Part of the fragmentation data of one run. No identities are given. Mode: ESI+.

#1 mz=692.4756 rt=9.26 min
692.468 100
264.265 8
690.434 7
227.189 6
496.580 6
689.350 6
176.028 6
271.241 6
300.288 6
202.121 6

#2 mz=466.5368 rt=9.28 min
466.533 100
463.779 4
463.297 4
235.199 2
214.248 2
464.298 2
214.055 2
463.855 2
432.784 2
123.112 2

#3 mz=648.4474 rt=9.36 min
648.444 100
442.875 6
645.430 5
494.316 3
333.148 3
617.869 3
386.211 3
386.238 3
645.485 3
141.087 3

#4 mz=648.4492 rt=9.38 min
648.443 100
226.949 4
645.402 3
646.383 3
444.904 3
303.113 3
645.334 2
446.711 2
499.742 2
337.097 2

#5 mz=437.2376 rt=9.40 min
437.236 100
435.231 18
216.928 11
376.796 10
232.127 10
422.410 10
321.868 9
421.345 9
344.801 9
356.199 9

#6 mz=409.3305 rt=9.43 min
409.326 100
407.208 10
367.802 9
309.246 8
177.112 7
280.291 7
352.285 7
343.225 7
407.176 7
239.147 6

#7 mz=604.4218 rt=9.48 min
604.417 100
602.434 5
533.160 3
173.075 3
165.094 3
539.304 3
530.746 3
112.901 3
326.217 3
210.021 3

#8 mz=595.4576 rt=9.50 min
595.452 100
191.176 7
524.828 6
251.183 5
592.385 5
253.062 5
455.320 5
154.075 5
256.264 5
311.219 4

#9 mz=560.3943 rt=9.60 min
560.388 100
557.323 15
558.550 15
546.460 14
156.947 13
557.375 13
148.113 12
427.884 11
200.960 11
247.133 11

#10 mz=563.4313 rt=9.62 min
563.426 100
561.391 21
560.390 16
311.214 10
362.925 10
561.331 9
226.952 7
430.906 7
561.260 7
293.204 6

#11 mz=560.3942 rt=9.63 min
311.216 100
293.203 46
560.393 45
505.418 43
275.194 37
330.831 31
226.949 30
339.342 30
519.362 29
312.227 28

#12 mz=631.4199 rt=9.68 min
563.426 100
564.429 36
226.951 18
430.908 9
565.431 8
158.960 6
363.938 6
311.221 6
286.311 5
362.934 5

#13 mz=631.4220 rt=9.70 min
563.429 100
564.430 26
565.434 18
430.909 18
362.924 15
629.430 13
320.149 11
617.423 11
293.240 8
106.089 8

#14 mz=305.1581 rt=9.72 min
305.156 100
192.941 9
287.214 9
140.053 8
303.137 7
303.113 7
266.061 7
252.104 6
177.096 6

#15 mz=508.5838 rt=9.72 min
508.581 100
313.178 22
122.070 15
173.080 13
471.128 13
188.101 12
484.243 12
470.010 11
172.063 11
430.316 11

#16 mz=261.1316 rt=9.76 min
261.129 100
259.106 8
189.120 4
207.112 4
259.275 4
124.074 4
70.092 4
128.959 4
133.839 4
141.004 3

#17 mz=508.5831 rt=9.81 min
508.579 100
441.297 10
129.987 9
462.302 9
174.082 9
499.338 9
195.104 8
239.083 8
423.153 8
442.875 8

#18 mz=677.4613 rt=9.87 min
609.469 100
610.471 49
611.476 12
609.750 3
371.306 3
675.409 3
158.965 3

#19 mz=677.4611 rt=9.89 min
609.468 100
610.470 53
611.473 13
226.951 10
421.174 6
675.512 5
190.035 5
216.922 5
362.923 5
610.333 5

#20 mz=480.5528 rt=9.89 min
480.548 100
377.097 5
478.274 5
208.944 4
270.316 4
418.381 4
446.930 4
146.001 4
478.495 4
159.078 3

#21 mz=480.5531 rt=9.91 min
480.548 100
256.293 8
478.499 6
438.204 6
478.402 6
478.931 5
309.379 4
340.317 4
441.341 4
109.882 4

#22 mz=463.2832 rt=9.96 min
463.277 100
461.314 24
461.428 24
226.956 24
393.214 22
446.110 21
374.227 21
186.975 20
362.924 20
331.168 20

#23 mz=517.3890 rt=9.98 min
517.383 100
515.348 11
503.336 10
442.285 9
485.225 9
481.283 9
170.043 8
454.329 8
108.085 8
384.886 8

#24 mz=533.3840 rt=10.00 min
533.380 100
265.960 7
531.352 6
505.809 5
501.285 4
169.100 4
531.410 4
144.074 4
284.287 4
293.216 4

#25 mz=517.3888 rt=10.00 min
517.385 100
226.962 11
515.795 10
515.312 9
177.113 8
469.860 8
201.088 8
179.107 8
245.169 8
350.330 8

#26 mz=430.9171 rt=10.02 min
226.950 100
158.963 35
429.316 16
294.933 12
429.248 12
428.239 12
397.244 10
227.954 9
390.301 8
175.097 8

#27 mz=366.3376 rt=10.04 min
366.336 100
114.057 11
149.025 10
364.218 9
113.038 8
286.314 8
281.301 8
296.990 7
173.074 6
226.940 6

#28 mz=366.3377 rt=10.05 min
366.335 100
364.164 10
149.869 7
273.116 7
159.964 6
316.215 6
324.313 6
184.884 6
131.042 5
173.080 5

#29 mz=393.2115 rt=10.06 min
393.207 100
136.075 8
233.122 8
149.020 7
357.315 6
313.245 6
315.238 6
388.216 6
97.097 6
355.005 6

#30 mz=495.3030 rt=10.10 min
495.299 100
226.952 18
492.541 6
242.277 4
414.271 4
413.265 3
172.868 3
283.171 3
312.322 3
294.936 3

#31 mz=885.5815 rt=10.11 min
495.300 100
413.267 38
494.568 29
496.302 28
495.571 14
497.302 12
885.583 7
414.265 6
226.947 6
415.273 5

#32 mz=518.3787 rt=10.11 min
473.321 100
451.376 63
518.377 61
474.318 58
361.190 44
249.070 28
218.202 23
163.039 22
267.199 21
516.507 21

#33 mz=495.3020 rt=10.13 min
495.300 100
226.951 63
492.551 56
493.306 45
493.559 38
360.329 34
312.326 29
158.965 27
270.314 27
152.147 25

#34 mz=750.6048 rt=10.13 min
413.265 100
414.271 22
301.139 11
415.272 6
302.140 5
226.955 5
189.015 4
401.259 4
360.328 4
203.111 3

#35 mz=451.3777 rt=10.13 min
451.376 100
413.265 51
414.268 18
449.287 10
381.405 10
165.125 9
235.127 9
349.106 8
385.231 8
365.113 8

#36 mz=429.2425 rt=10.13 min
226.950 100
109.100 39
360.326 19
393.370 18
415.266 9
311.298 9
294.943 8
109.045 8
133.088 8
347.669 8

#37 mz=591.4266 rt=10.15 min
591.423 100
452.387 18
545.424 17
589.401 15
525.289 15
339.219 11
589.329 9
254.147 9
588.433 9
219.176 8

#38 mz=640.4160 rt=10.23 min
640.414 100
637.350 61
226.950 45
638.391 45
283.256 45
637.397 43
182.189 39
251.204 39
569.307 39
515.265 39

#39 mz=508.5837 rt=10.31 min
508.580 100
256.295 8
437.234 7
284.331 6
506.562 5
453.977 5
127.037 5
491.409 5
139.073 4
441.314 4

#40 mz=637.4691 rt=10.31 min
637.466 100
226.948 31
362.924 27
430.919 16
591.454 16
158.960 15
569.309 14
634.451 14
472.006 10
200.100 10

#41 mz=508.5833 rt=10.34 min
508.578 100
270.314 6
261.133 5
444.934 5
265.958 5
505.509 5
185.891 5
133.085 4
388.836 4
491.378 4

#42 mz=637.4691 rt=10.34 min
637.465 100
226.949 90
362.919 60
498.898 57
158.965 42
591.451 40
430.920 37
617.420 36
569.310 36
363.923 35

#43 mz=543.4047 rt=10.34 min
543.402 100
336.920 13
207.095 12
368.241 12
308.900 11
471.271 11
507.811 11
158.957 11
522.535 11
338.950 11

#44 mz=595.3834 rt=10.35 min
595.379 100
525.277 12
155.072 9
592.645 8
420.223 7
173.075 7
215.128 6
237.050 6
299.255 6
362.930 6

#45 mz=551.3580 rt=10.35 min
551.354 100
340.355 16
482.267 15
481.268 14
341.350 14
549.326 13
285.116 12
265.962 12
235.199 10
129.988 10

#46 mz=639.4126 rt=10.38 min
639.408 100
636.400 15
637.391 13
430.906 11
265.965 10
158.964 9
637.470 9
631.940 8
206.119 8
226.949 8

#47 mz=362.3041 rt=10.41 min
362.301 100
158.962 28
226.949 17
360.241 5
100.936 4
285.859 4
289.129 4
360.377 4
286.310 4
228.150 4

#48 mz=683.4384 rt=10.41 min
683.433 100
226.953 30
681.413 17
494.565 14
259.085 11
495.568 10
463.289 10
504.318 9
284.256 9
666.657 9

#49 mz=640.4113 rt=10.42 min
640.410 100
637.473 30
638.460 27
255.264 26
352.888 22
569.309 21
622.687 20
437.305 20
390.986 19
574.565 19

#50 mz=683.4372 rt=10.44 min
683.433 100
226.948 22
158.958 11
287.106 10
601.187 9
681.415 9
257.192 8
313.139 8
435.218 8
681.480 8

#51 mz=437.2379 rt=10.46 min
437.235 100
184.890 11
320.867 9
406.212 8
231.094 8
435.220 8
247.111 7
434.376 7
158.963 7
371.161 7

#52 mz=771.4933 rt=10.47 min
771.489 100
226.948 59
430.913 41
498.899 40
158.963 27
566.889 27
362.924 16
469.912 12
352.812 11
769.532 9

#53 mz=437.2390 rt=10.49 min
437.236 100
252.876 9
149.043 8
300.981 7
362.285 7
388.848 6
373.212 6
129.988 6
434.336 6
184.885 6

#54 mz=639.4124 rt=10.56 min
639.403 100
430.909 14
311.293 13
570.303 12
569.861 10
98.035 10
158.965 10
342.134 10
391.194 10
255.243 9

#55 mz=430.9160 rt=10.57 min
226.949 100
429.314 31
158.962 19
415.248 14
294.946 14
428.243 10
429.231 9
148.979 8
429.276 8
318.867 6

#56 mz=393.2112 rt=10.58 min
393.208 100
158.958 11
226.950 10
358.701 8
288.919 7
135.000 7
291.982 7
325.053 6
346.869 6
359.259 5

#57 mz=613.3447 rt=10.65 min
613.339 100
611.347 21
611.430 16
582.305 12
112.090 12
343.995 11
340.170 10
430.947 10
313.009 9
457.932 9

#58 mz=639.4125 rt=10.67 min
639.406 100
637.372 24
569.317 15
226.950 15
448.328 11
601.963 10
199.094 10
333.112 10
342.715 10
237.080 9

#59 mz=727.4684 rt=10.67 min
727.460 100
226.949 37
685.446 16
441.291 15
657.361 15
320.862 13
524.831 11
725.437 11
252.868 10
243.938 10

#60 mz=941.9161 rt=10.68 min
522.595 100
523.597 36
226.951 23
524.594 14
362.926 10
634.872 8
158.963 8
520.584 8
333.937 7
892.921 6

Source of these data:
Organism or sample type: Cyanobacteria
Instrument: maXis
Preparation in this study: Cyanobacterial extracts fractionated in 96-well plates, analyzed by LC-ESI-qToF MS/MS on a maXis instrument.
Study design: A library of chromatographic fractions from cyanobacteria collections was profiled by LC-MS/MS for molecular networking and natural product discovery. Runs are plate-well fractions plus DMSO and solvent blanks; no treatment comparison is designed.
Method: LC-ESI-qToF MS/MS, maXis
Data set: Cyanobacteria
Repository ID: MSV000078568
